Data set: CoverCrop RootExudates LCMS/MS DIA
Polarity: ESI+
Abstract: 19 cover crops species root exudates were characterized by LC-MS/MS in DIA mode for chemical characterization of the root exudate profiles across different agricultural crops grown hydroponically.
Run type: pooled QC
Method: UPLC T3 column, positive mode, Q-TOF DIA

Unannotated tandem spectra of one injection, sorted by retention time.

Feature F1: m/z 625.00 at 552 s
84.960	65
98.962	23
100.077	24
201.047	53
279.093	55
309.279	100
310.284	18
319.225	52
321.241	28
418.341	56
428.374	35
439.230	46
459.358	31
465.343	20

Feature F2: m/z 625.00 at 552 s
84.960	58
98.962	20
100.076	23
201.047	50
279.094	53
301.076	19
309.279	100
319.224	53
321.241	29
418.340	57
428.373	30
439.230	49
459.356	20
465.344	21

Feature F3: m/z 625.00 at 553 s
84.960	71
98.962	28
100.076	24
201.047	66
279.094	68
301.076	23
309.279	100
319.224	60
321.239	27
418.340	51
428.374	32
439.229	61
465.340	19
525.267	21

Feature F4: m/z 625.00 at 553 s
84.960	78
98.962	28
100.076	27
201.047	69
279.093	71
301.075	26
309.279	100
319.225	69
321.241	33
418.342	45
428.374	29
439.230	71
523.253	19
525.267	20

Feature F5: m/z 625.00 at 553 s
84.960	100
98.962	39
98.986	34
100.076	39
201.047	88
279.094	89
301.077	31
309.280	100
319.224	88
321.240	40
418.339	36
428.374	34
439.230	68
525.266	32

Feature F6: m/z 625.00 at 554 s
84.960	98
98.962	37
100.076	36
124.088	25
201.047	88
279.094	100
301.076	35
309.279	69
319.225	93
321.239	35
428.376	28
439.231	54
523.253	35
525.268	27

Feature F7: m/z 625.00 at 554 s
84.960	96
98.962	31
98.984	21
100.076	36
201.047	89
279.095	92
301.077	23
309.279	57
319.225	100
321.241	36
413.195	28
439.231	32
523.251	37
525.267	28

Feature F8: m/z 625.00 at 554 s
84.960	95
98.962	38
98.986	25
100.076	35
201.047	76
279.094	87
301.076	29
309.278	39
319.226	100
321.239	36
413.193	38
439.232	28
523.254	55
525.267	29

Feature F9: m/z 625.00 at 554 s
84.960	99
98.962	40
100.076	38
124.088	21
201.047	70
279.094	83
301.076	28
309.280	25
319.225	100
321.241	35
413.194	46
439.232	22
523.253	60
525.266	27

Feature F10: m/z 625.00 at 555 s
84.960	100
98.962	40
100.076	39
124.088	24
201.047	87
279.094	87
297.280	26
309.278	23
319.225	98
321.240	31
413.193	46
415.209	40
439.231	28
523.253	73

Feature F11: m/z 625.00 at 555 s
84.960	100
98.962	39
98.984	27
100.076	35
201.047	92
279.093	90
297.280	52
301.075	30
319.224	96
321.240	29
413.194	45
415.209	61
439.232	27
523.252	75

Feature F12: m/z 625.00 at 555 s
84.960	100
98.962	35
100.075	35
124.087	23
201.047	90
279.093	85
297.279	73
301.076	30
319.224	94
321.241	34
413.194	44
415.208	87
439.231	30
523.251	68
